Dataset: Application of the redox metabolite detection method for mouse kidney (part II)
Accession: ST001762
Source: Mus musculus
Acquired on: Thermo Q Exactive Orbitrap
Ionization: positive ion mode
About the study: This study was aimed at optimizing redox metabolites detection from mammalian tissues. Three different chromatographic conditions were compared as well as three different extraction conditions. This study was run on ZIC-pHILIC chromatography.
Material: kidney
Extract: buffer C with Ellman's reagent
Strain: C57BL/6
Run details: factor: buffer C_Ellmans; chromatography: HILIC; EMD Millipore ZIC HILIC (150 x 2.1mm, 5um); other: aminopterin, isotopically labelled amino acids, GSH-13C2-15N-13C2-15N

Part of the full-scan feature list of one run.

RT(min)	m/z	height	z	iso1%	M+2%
7.87	85.028	3.5e5	-	-	-
7.89	244.129	9.7e5	-	-	-
7.89	773.028	6.7e5	-	-	-
7.89	173.092	6.6e5	-	-	-
7.89	201.123	4.6e5	-	-	-
7.89	737.987	4.3e5	-	-	-
7.89	219.195	3.3e5	-	-	-
7.89	374.192	2.3e5	-	-	-
7.92	362.969	5.5e5	-	-	-
7.92	103.039	3.5e5	-	-	-
7.92	161.888	3.2e5	-	-	-
7.92	162.395	2.5e5	-	-	-
7.92	319.150	2.1e5	-	-	-
7.94	415.978	2.3e5	-	-	-
7.97	102.091	5.6e5	-	-	-
7.97	231.134	4.7e5	-	-	-
7.97	233.149	4.3e5	-	-	-
7.97	304.149	4.2e5	-	-	-
7.97	172.133	3.6e5	-	-	-
7.97	383.094	2.7e5	-	-	-
7.97	302.990	2.4e5	-	-	-
7.97	358.016	2.2e5	-	-	-
7.97	376.197	2.0e5	-	-	-
7.99	144.102	8.1e5	-	-	-
7.99	364.063	3.6e5	-	-	-
7.99	161.831	2.6e5	-	-	-
8.01	640.002	3.6e5	-	-	-
8.01	288.144	3.3e5	-	-	-
8.01	162.338	3.0e5	-	-	-
8.01	304.248	2.7e5	-	-	-
8.01	235.169	2.0e5	-	-	-
8.01	91.769	1.9e5	-	-	-
8.01	70.065	1.6e5	-	-	-
8.04	680.967	8.6e5	1	36	-
8.04	239.139	7.7e5	-	-	-
8.04	810.132	7.6e5	-	-	-
8.04	314.207	5.7e5	-	-	-
8.04	332.170	5.4e5	-	-	-
8.04	342.983	4.8e5	-	-	-
8.04	331.002	4.5e5	-	-	-
8.04	421.336	3.1e5	-	-	-
8.04	314.171	2.8e5	-	-	-
8.04	211.947	2.6e5	-	-	-
8.04	197.090	2.2e5	-	-	-
8.04	134.027	1.9e5	-	-	-
8.04	302.135	1.8e5	-	-	-
8.06	289.139	9.5e5	-	-	-
8.06	272.999	5.4e5	-	-	-
8.06	415.951	2.4e5	-	-	-
8.06	364.153	2.2e5	-	-	-
8.06	704.578	2.1e5	-	-	-
8.06	396.983	1.7e5	-	-	-
8.09	229.957	6.8e5	-	-	-
8.09	303.118	4.8e5	-	-	-
8.09	112.076	3.8e5	-	-	-
8.09	178.107	2.1e5	-	-	-
8.09	70.777	2.1e5	-	-	-
8.09	79.750	1.6e5	-	-	-
8.11	334.140	8.4e5	1	21	-
8.11	323.013	5.2e5	-	-	-
8.11	75.100	4.3e5	-	-	-
8.11	565.056	3.5e5	-	-	-
8.11	359.204	2.3e5	-	-	-
8.11	172.152	2.2e5	-	-	-
8.11	149.027	2.0e5	-	-	-
8.11	175.100	1.8e5	-	-	-
8.11	105.074	1.6e5	-	-	-
8.11	289.151	1.6e5	-	-	-
8.14	365.143	7.9e5	-	-	-
8.14	319.025	5.5e5	-	-	-
8.14	203.103	4.1e5	-	-	-
8.14	120.011	3.6e5	-	-	-
8.14	277.175	3.6e5	-	-	-
8.14	566.000	3.5e5	-	-	-
8.14	344.090	2.9e5	-	-	-
8.14	295.165	1.7e5	-	-	-
8.14	115.123	1.5e5	-	-	-
8.14	382.001	1.5e5	-	-	-
8.14	132.077	1.3e5	-	-	-
8.14	464.374	1.1e5	-	-	-
8.14	369.429	9.8e4	-	-	-
8.14	113.060	9.4e4	-	-	-
8.16	274.187	4.7e5	-	-	-
8.16	204.098	3.9e5	-	-	-
8.16	260.124	2.8e5	-	-	-
8.16	276.155	2.6e5	-	-	-
8.16	806.570	2.1e5	1	53	-
8.16	553.262	1.6e5	-	-	-
8.16	760.584	1.3e5	-	-	-
8.16	334.161	1.3e5	-	-	-
8.16	160.061	1.3e5	-	-	-
8.16	294.108	1.3e5	-	-	-
8.16	392.288	1.1e5	-	-	-
8.16	173.056	1.1e5	-	-	-
8.16	431.141	8.4e4	-	-	-
8.18	334.186	7.5e5	-	-	-
8.18	203.139	7.5e5	1	11	-
8.18	388.154	7.5e5	-	-	-
8.18	792.590	2.5e5	1	47	-
8.18	127.050	2.1e5	-	-	-
